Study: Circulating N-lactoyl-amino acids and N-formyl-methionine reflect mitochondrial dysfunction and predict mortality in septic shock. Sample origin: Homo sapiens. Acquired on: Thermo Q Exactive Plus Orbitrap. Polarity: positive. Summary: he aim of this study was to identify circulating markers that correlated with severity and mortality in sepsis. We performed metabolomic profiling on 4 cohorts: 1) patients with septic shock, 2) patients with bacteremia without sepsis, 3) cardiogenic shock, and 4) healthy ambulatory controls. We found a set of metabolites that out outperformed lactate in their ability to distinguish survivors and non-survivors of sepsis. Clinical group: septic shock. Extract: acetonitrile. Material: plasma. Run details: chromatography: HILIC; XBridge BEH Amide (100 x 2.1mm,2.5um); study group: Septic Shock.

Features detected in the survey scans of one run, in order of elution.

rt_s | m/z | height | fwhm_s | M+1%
379 | 441.034 | 2.5e5 | 6 | -
379 | 739.036 | 2.2e5 | 6 | 44
379 | 155.043 | 1.7e5 | 8 | -
379 | 701.146 | 1.7e5 | 5 | -
379 | 152.032 | 1.6e5 | 7 | -
379 | 480.177 | 1.4e5 | 8 | -
379 | 396.986 | 1.2e5 | 7 | -
379 | 342.139 | 1.2e5 | 10 | -
379 | 204.087 | 1.2e5 | 8 | -
379 | 91.275 | 1.1e5 | 6 | -
379 | 91.039 | 1.0e5 | 5 | -
380 | 325.113 | 1.0e6 | 9 | 13
380 | 343.123 | 1.0e6 | 7 | 15
380 | 629.126 | 8.8e5 | 5 | 52
380 | 651.108 | 8.5e5 | 5 | 44
380 | 163.060 | 8.1e5 | 7 | -
380 | 673.090 | 4.9e5 | 6 | 62
380 | 145.049 | 4.8e5 | 9 | -
380 | 695.073 | 4.1e5 | 6 | 56
380 | 176.103 | 3.3e5 | 10 | -
380 | 353.023 | 3.0e5 | 7 | -
380 | 717.054 | 3.0e5 | 6 | 51
380 | 679.165 | 2.6e5 | 5 | 31
380 | 159.113 | 2.4e5 | 7 | -
380 | 657.183 | 2.3e5 | 6 | 39
380 | 222.079 | 2.3e5 | 5 | -
380 | 151.048 | 2.1e5 | 7 | -
380 | 375.005 | 2.1e5 | 6 | -
380 | 261.145 | 1.9e5 | 6 | -
380 | 285.069 | 1.8e5 | 6 | -
380 | 346.009 | 1.5e5 | 8 | -
380 | 203.103 | 1.4e5 | 7 | -
380 | 109.060 | 1.3e5 | 22 | -
380 | 723.128 | 1.0e5 | 7 | -
380 | 271.090 | 1.0e5 | 6 | -
380 | 229.154 | 9.5e4 | 18 | -
380 | 309.129 | 9.0e4 | 5 | -
380 | 367.991 | 9.0e4 | 6 | -
380 | 362.155 | 8.6e4 | 13 | -
380 | 78.765 | 8.5e4 | 5 | -
380 | 209.073 | 8.3e4 | 7 | -
382 | 165.051 | 2.8e5 | 10 | -
382 | 217.155 | 2.1e5 | 8 | -
382 | 288.119 | 2.1e5 | 7 | -
382 | 263.087 | 1.8e5 | 7 | -
382 | 120.066 | 1.6e5 | 21 | -
382 | 278.124 | 1.5e5 | 5 | -
382 | 133.061 | 1.4e5 | 22 | -
382 | 206.114 | 1.3e5 | 6 | -
382 | 219.098 | 1.1e5 | 7 | -
382 | 260.124 | 1.0e5 | 6 | -
382 | 148.060 | 1.0e5 | 20 | -
383 | 84.044 | 9.8e5 | 22 | 6
383 | 249.108 | 7.5e5 | 10 | -
383 | 187.071 | 3.6e5 | 7 | -
383 | 264.090 | 2.1e5 | 10 | -
383 | 585.199 | 2.0e5 | 7 | -
383 | 509.148 | 2.0e5 | 8 | -
383 | 185.032 | 1.8e5 | 17 | -
383 | 318.129 | 1.8e5 | 21 | -
383 | 204.123 | 1.8e5 | 31 | -
383 | 93.065 | 1.6e5 | 22 | -
383 | 157.074 | 1.5e5 | 20 | -
383 | 76.076 | 1.5e5 | 24 | -
383 | 108.056 | 1.5e5 | 21 | -
383 | 227.064 | 1.1e5 | 8 | -
384 | 171.169 | 1.3e6 | 24 | 6
384 | 332.140 | 3.8e5 | 18 | -
384 | 194.033 | 3.7e5 | 16 | -
384 | 205.082 | 3.7e5 | 10 | -
384 | 111.055 | 2.8e5 | 22 | -
384 | 124.087 | 2.8e5 | 23 | -
384 | 263.124 | 1.7e5 | 7 | -
384 | 593.216 | 1.5e5 | 6 | -
384 | 205.118 | 1.5e5 | 38 | -
384 | 530.154 | 1.3e5 | 6 | -
384 | 153.158 | 1.1e5 | 22 | -
384 | 156.084 | 1.0e5 | 20 | -
384 | 172.072 | 9.6e4 | 21 | -
384 | 430.161 | 8.1e4 | 20 | -
385 | 188.556 | 3.2e5 | 7 | -
385 | 276.572 | 2.3e5 | 9 | 30
385 | 286.151 | 1.3e5 | 6 | -
385 | 211.105 | 1.1e5 | 5 | -
385 | 304.150 | 9.6e4 | 11 | -
385 | 275.135 | 8.1e4 | 6 | -
385 | 190.119 | 8.0e4 | 9 | -
386 | 257.074 | 5.1e5 | 9 | 8
386 | 232.129 | 2.1e5 | 6 | -
386 | 279.056 | 1.5e5 | 9 | -
386 | 246.079 | 1.2e5 | 9 | -
386 | 257.062 | 1.2e5 | 9 | -
386 | 301.038 | 9.8e4 | 6 | -
386 | 275.101 | 8.4e4 | 6 | -
388 | 372.190 | 1.2e6 | 10 | -
388 | 393.119 | 9.8e5 | 11 | -
388 | 157.061 | 4.8e5 | 21 | -
388 | 191.066 | 4.6e5 | 7 | -
388 | 439.142 | 4.2e5 | 7 | 20
388 | 376.142 | 2.7e5 | 13 | -
388 | 371.187 | 1.6e5 | 10 | -
388 | 245.113 | 1.5e5 | 7 | -
388 | 337.153 | 1.3e5 | 11 | -
388 | 392.116 | 1.3e5 | 11 | -
388 | 137.071 | 1.3e5 | 26 | -
388 | 213.048 | 1.2e5 | 7 | -
388 | 130.086 | 1.1e5 | 22 | -
388 | 349.110 | 1.0e5 | 5 | -
388 | 399.127 | 9.2e4 | 10 | -
388 | 184.920 | 8.8e4 | 19 | -
389 | 145.097 | 1.0e6 | 7 | 6
389 | 497.126 | 7.2e5 | 14 | 20
389 | 132.077 | 6.9e5 | 20 | 7
389 | 162.112 | 1.6e5 | 29 | -
389 | 250.892 | 1.1e5 | 15 | -
390 | 365.203 | 5.3e5 | 6 | 14
390 | 346.020 | 3.3e5 | 7 | -
390 | 371.223 | 3.2e5 | 6 | -
390 | 70.065 | 1.5e5 | 15 | -
391 | 298.053 | 7.7e5 | 10 | 8
391 | 420.171 | 7.0e5 | 7 | 19
391 | 88.076 | 5.1e5 | 24 | 5
391 | 298.101 | 3.8e5 | 6 | -
391 | 320.034 | 1.8e5 | 9 | -
391 | 286.103 | 1.8e5 | 12 | -
391 | 359.124 | 1.6e5 | 20 | -
391 | 434.224 | 1.2e5 | 7 | -
391 | 320.083 | 8.7e4 | 7 | -
393 | 175.144 | 4.7e5 | 9 | 9
393 | 223.081 | 2.4e5 | 7 | -
393 | 462.175 | 2.0e5 | 10 | 28
393 | 274.092 | 1.3e5 | 10 | -
393 | 285.119 | 1.2e5 | 9 | -
393 | 292.103 | 1.2e5 | 11 | -
393 | 213.087 | 9.9e4 | 6 | -
393 | 286.916 | 9.6e4 | 6 | -
393 | 385.134 | 8.9e4 | 7 | -
393 | 253.079 | 8.6e4 | 6 | -
393 | 270.885 | 8.1e4 | 6 | -
394 | 164.920 | 1.2e6 | 7 | -
394 | 142.939 | 8.6e5 | 6 | -
394 | 552.190 | 3.2e5 | 6 | 21
394 | 317.056 | 3.2e5 | 18 | -
394 | 231.098 | 3.0e5 | 7 | -
394 | 262.888 | 2.6e5 | 5 | -
394 | 246.924 | 2.5e5 | 6 | -
394 | 135.096 | 2.3e5 | 20 | -
394 | 204.913 | 2.2e5 | 6 | -
394 | 180.894 | 1.8e5 | 6 | -
394 | 511.163 | 1.8e5 | 7 | -
394 | 100.112 | 1.8e5 | 18 | -
394 | 284.870 | 1.7e5 | 5 | -
394 | 194.118 | 1.7e5 | 21 | 12
394 | 251.100 | 1.6e5 | 9 | -
394 | 230.116 | 1.5e5 | 7 | -
394 | 306.852 | 1.4e5 | 5 | -
394 | 128.071 | 1.2e5 | 22 | -
394 | 244.129 | 9.1e4 | 7 | -
394 | 149.056 | 8.8e4 | 11 | -
395 | 143.118 | 1.1e6 | 9 | 7
395 | 122.081 | 5.5e5 | 18 | 5
395 | 75.055 | 2.8e5 | 18 | -
395 | 125.071 | 1.4e5 | 18 | -
396 | 162.076 | 1.5e5 | 26 | -
398 | 180.088 | 6.1e5 | 5 | -
398 | 241.129 | 5.6e5 | 5 | -
398 | 286.140 | 4.9e5 | 6 | -
398 | 233.113 | 4.3e5 | 4 | -
398 | 102.055 | 4.0e5 | 21 | -
398 | 295.086 | 1.9e5 | 4 | -
398 | 261.108 | 1.6e5 | 6 | -
398 | 302.135 | 1.5e5 | 5 | -
398 | 262.103 | 1.5e5 | 5 | -
398 | 221.077 | 1.3e5 | 5 | -
398 | 339.154 | 1.2e5 | 21 | -
399 | 143.081 | 9.3e5 | 6 | -
399 | 351.159 | 5.9e5 | 8 | -
399 | 88.039 | 4.2e5 | 5 | -
399 | 78.768 | 2.9e5 | 15 | -
399 | 101.071 | 2.9e5 | 48 | -
399 | 158.092 | 2.2e5 | 10 | -
399 | 124.037 | 2.0e5 | 15 | -
400 | 292.931 | 1.1e6 | 8 | -
400 | 86.060 | 6.1e5 | 5 | -
400 | 75.946 | 4.0e5 | 7 | -
400 | 937.206 | 3.5e5 | 10 | -
400 | 205.082 | 2.3e5 | 7 | -
400 | 638.100 | 2.2e5 | 9 | -
400 | 203.103 | 2.1e5 | 8 | -
400 | 217.082 | 2.0e5 | 16 | -
401 | 88.039 | 9.7e5 | 6 | -
401 | 146.044 | 4.4e5 | 5 | -
401 | 74.060 | 2.9e5 | 34 | -
401 | 73.399 | 2.9e5 | 6 | -
401 | 292.737 | 1.7e5 | 8 | -
401 | 85.040 | 1.4e5 | 258 | -
402 | 73.273 | 9.8e5 | 8 | -
402 | 371.075 | 9.0e5 | 8 | -
402 | 645.118 | 8.9e5 | 12 | 24
402 | 331.547 | 6.8e5 | 5 | -
402 | 166.026 | 5.5e5 | 6 | -
402 | 175.031 | 4.2e5 | 5 | -
402 | 134.045 | 3.6e5 | 9 | -
402 | 349.017 | 3.4e5 | 21 | -
402 | 77.800 | 3.1e5 | 5 | -
402 | 73.524 | 3.1e5 | 7 | -
403 | 349.054 | 7.1e5 | 6 | -
403 | 991.119 | 7.0e5 | 6 | -
403 | 287.054 | 7.0e5 | 6 | -
403 | 73.452 | 5.4e5 | 5 | -
403 | 665.075 | 5.4e5 | 6 | -
403 | 334.041 | 3.1e5 | 5 | -
403 | 82.759 | 3.0e5 | 6 | -
403 | 85.076 | 2.8e5 | 10 | -
403 | 376.063 | 2.4e5 | 5 | -
403 | 307.113 | 2.3e5 | 9 | -
403 | 99.092 | 1.9e5 | 9 | -
403 | 73.398 | 1.5e5 | 6 | -
403 | 81.045 | 1.2e5 | 89 | -
403 | 103.058 | 9.9e4 | 10 | -
403 | 202.082 | 9.1e4 | 13 | -
405 | 83.060 | 5.1e5 | 12 | -
405 | 176.055 | 1.7e5 | 9 | -
405 | 97.076 | 1.0e5 | 14 | -
406 | 346.009 | 1.2e6 | 25 | -
406 | 95.060 | 1.3e5 | 31 | -
406 | 181.028 | 8.6e4 | 5 | -
407 | 315.055 | 4.4e5 | 7 | -
407 | 132.077 | 3.2e5 | 3 | -
407 | 360.149 | 2.7e5 | 16 | -
407 | 683.064 | 2.0e5 | 10 | -
407 | 975.154 | 1.6e5 | 6 | -
407 | 277.139 | 1.5e5 | 6 | -
408 | 315.099 | 1.4e6 | 15 | -
408 | 315.104 | 5.0e5 | 16 | -
408 | 80.049 | 4.8e5 | 47 | -
408 | 203.139 | 3.1e5 | 15 | -
408 | 393.057 | 2.1e5 | 11 | -
408 | 315.110 | 1.9e5 | 8 | -
408 | 481.153 | 1.6e5 | 14 | -
408 | 395.184 | 1.4e5 | 6 | -
408 | 175.071 | 1.1e5 | 11 | -
408 | 76.076 | 8.9e4 | 25 | -
409 | 464.191 | 1.5e5 | 8 | -
409 | 166.086 | 1.1e5 | 19 | -
409 | 959.191 | 1.0e5 | 5 | -
410 | 315.095 | 7.0e5 | 18 | -
410 | 629.152 | 3.6e5 | 10 | 26
410 | 375.008 | 3.0e5 | 17 | -
410 | 75.055 | 2.6e5 | 7 | -
410 | 124.087 | 2.1e5 | 53 | -
410 | 93.065 | 1.7e5 | 43 | -
413 | 132.077 | 4.4e5 | 29 | -
413 | 473.149 | 3.3e5 | 5 | -
413 | 667.099 | 2.2e5 | 12 | 25
413 | 132.085 | 1.7e5 | 13 | -
413 | 323.181 | 1.6e5 | 6 | -
413 | 127.050 | 1.6e5 | 22 | -
413 | 350.211 | 1.5e5 | 12 | -
413 | 162.076 | 1.4e5 | 54 | -
413 | 73.076 | 1.3e5 | 29 | -
413 | 171.076 | 1.3e5 | 56 | -
413 | 651.134 | 1.3e5 | 15 | 30
413 | 256.300 | 1.0e5 | 231 | -
413 | 265.112 | 9.8e4 | 16 | -
413 | 689.081 | 9.6e4 | 11 | -
413 | 71.060 | 8.4e4 | 14 | -
414 | 170.092 | 1.3e6 | 16 | 9
414 | 337.061 | 1.1e6 | 22 | 10
414 | 177.087 | 8.3e5 | 31 | 7
414 | 84.044 | 8.3e5 | 86 | 5
414 | 338.151 | 8.2e5 | 64 | -
414 | 88.076 | 5.8e5 | 46 | -
414 | 191.103 | 5.1e5 | 24 | -
414 | 114.091 | 4.9e5 | 213 | -
414 | 157.061 | 4.6e5 | 42 | 7
414 | 359.043 | 4.6e5 | 36 | 11
414 | 114.066 | 4.3e5 | 78 | -
414 | 332.140 | 2.9e5 | 42 | 21
414 | 83.060 | 2.7e5 | 33 | -
414 | 351.213 | 2.4e5 | 7 | -
414 | 353.036 | 2.1e5 | 19 | -
414 | 282.057 | 2.0e5 | 7 | -
414 | 135.096 | 1.8e5 | 27 | -
414 | 90.055 | 1.6e5 | 72 | -
414 | 281.107 | 1.5e5 | 19 | -
414 | 357.233 | 1.3e5 | 7 | -
414 | 182.081 | 1.2e5 | 26 | -
414 | 176.103 | 1.1e5 | 21 | -
414 | 428.176 | 9.8e4 | 5 | -
414 | 396.989 | 8.9e4 | 18 | -
414 | 346.020 | 8.5e4 | 13 | -
415 | 317.056 | 3.7e5 | 270 | -
415 | 450.158 | 3.7e5 | 6 | 47
415 | 257.074 | 3.1e5 | 11 | 9
415 | 342.188 | 1.4e5 | 6 | -
415 | 211.069 | 1.3e5 | 11 | -
415 | 434.225 | 1.1e5 | 6 | -
415 | 137.071 | 1.0e5 | 67 | -
415 | 295.086 | 9.3e4 | 20 | -
416 | 508.172 | 7.1e5 | 9 | 24
416 | 350.228 | 1.3e5 | 7 | -
416 | 466.132 | 1.1e5 | 6 | -
416 | 511.163 | 1.1e5 | 7 | -
416 | 375.018 | 8.7e4 | 34 | -
418 | 301.170 | 8.3e5 | 9 | 8
418 | 381.025 | 1.8e5 | 36 | -
418 | 232.140 | 1.3e5 | 7 | -
418 | 347.017 | 1.1e5 | 33 | -
419 | 110.071 | 1.2e6 | 34 | 5
419 | 365.105 | 8.9e5 | 21 | 15
419 | 331.147 | 3.2e5 | 11 | 11
419 | 347.121 | 2.3e5 | 10 | 14
419 | 353.141 | 1.2e5 | 9 | -
419 | 266.160 | 8.1e4 | 15 | -
420 | 381.079 | 8.8e5 | 21 | 14
420 | 332.193 | 3.7e5 | 8 | 14
420 | 239.139 | 2.6e5 | 8 | 12
421 | 247.140 | 4.1e5 | 6 | -
421 | 219.134 | 1.4e5 | 9 | -
421 | 255.134 | 1.3e5 | 8 | -
421 | 436.142 | 1.0e5 | 6 | -
421 | 466.214 | 9.0e4 | 8 | -
421 | 318.177 | 8.7e4 | 11 | -
423 | 315.186 | 1.1e6 | 9 | 7
423 | 291.155 | 3.7e5 | 10 | 13
423 | 297.175 | 1.7e5 | 11 | -
423 | 84.081 | 9.3e4 | 15 | -
423 | 152.092 | 9.0e4 | 11 | -
425 | 689.211 | 4.5e5 | 9 | 27
425 | 705.185 | 2.4e5 | 8 | 28
425 | 263.013 | 1.9e5 | 21 | -
425 | 278.987 | 1.3e5 | 13 | -
425 | 684.255 | 8.0e4 | 9 | 27
426 | 241.031 | 6.6e5 | 17 | 7
426 | 522.203 | 3.8e5 | 9 | 20
426 | 169.058 | 3.3e5 | 35 | 5
428 | 543.132 | 9.2e5 | 9 | 21
428 | 185.032 | 1.8e5 | 31 | -
428 | 359.124 | 1.2e5 | 68 | -
428 | 194.033 | 9.8e4 | 26 | -
429 | 147.113 | 1.1e6 | 9 | 7
429 | 233.150 | 6.5e5 | 6 | 10
429 | 425.126 | 3.3e5 | 23 | 18
429 | 178.059 | 2.8e5 | 30 | 6
429 | 441.100 | 2.1e5 | 19 | -
429 | 144.102 | 8.1e4 | 10 | -
430 | 225.123 | 5.2e5 | 8 | 10
430 | 226.116 | 2.0e5 | 14 | 10
430 | 266.161 | 1.6e5 | 8 | 16
430 | 204.134 | 1.2e5 | 10 | -
432 | 224.113 | 1.9e5 | 12 | -
432 | 242.090 | 1.8e5 | 13 | -
433 | 302.135 | 2.3e5 | 14 | 11
433 | 246.095 | 8.8e4 | 18 | -
435 | 251.160 | 1.1e5 | 9 | -
437 | 196.118 | 2.3e5 | 12 | -
442 | 304.162 | 2.6e5 | 9 | 11
445 | 288.167 | 1.4e5 | 8 | -
445 | 279.155 | 1.0e5 | 12 | 13
446 | 263.160 | 7.2e5 | 12 | 12
446 | 249.144 | 1.3e5 | 8 | -
446 | 257.107 | 8.8e4 | 14 | -
447 | 276.155 | 2.5e5 | 13 | 12
451 | 158.129 | 3.3e5 | 5 | 9
451 | 184.920 | 8.7e4 | 66 | -
452 | 172.108 | 3.0e5 | 9 | 7
452 | 70.065 | 1.3e5 | 12 | -
452 | 71.060 | 1.2e5 | 12 | -
454 | 204.148 | 7.3e5 | 12 | 5
454 | 188.115 | 1.3e5 | 8 | 24
454 | 225.132 | 1.1e5 | 9 | -
454 | 155.129 | 1.1e5 | 9 | -
454 | 160.901 | 1.1e5 | 70 | -
454 | 375.223 | 1.0e5 | 8 | -
455 | 144.927 | 7.2e5 | 50 | -
455 | 689.211 | 2.0e5 | 22 | 28
455 | 236.998 | 1.7e5 | 107 | 9
455 | 168.946 | 1.5e5 | 65 | -
455 | 186.912 | 1.1e5 | 53 | -
455 | 258.980 | 8.8e4 | 67 | -
455 | 250.892 | 8.4e4 | 63 | -
456 | 234.918 | 1.6e5 | 57 | -
456 | 361.020 | 8.5e4 | 57 | -
457 | 399.144 | 1.8e5 | 22 | 17
460 | 247.165 | 1.7e5 | 12 | 14
468 | 122.081 | 8.6e5 | 72 | -
468 | 144.928 | 6.4e5 | 8 | -
468 | 188.139 | 2.8e5 | 11 | 8
472 | 164.930 | 3.7e5 | 49 | -
478 | 144.927 | 5.8e5 | 10 | -
478 | 142.948 | 4.0e5 | 45 | -
478 | 367.991 | 1.6e5 | 25 | -
478 | 389.973 | 9.3e4 | 39 | -
478 | 220.925 | 8.7e4 | 36 | -
480 | 115.087 | 4.7e5 | 5 | -
480 | 75.055 | 3.6e5 | 70 | -
480 | 180.904 | 1.2e5 | 49 | -
484 | 70.065 | 3.7e5 | 8 | -
484 | 219.083 | 3.7e5 | 9 | -
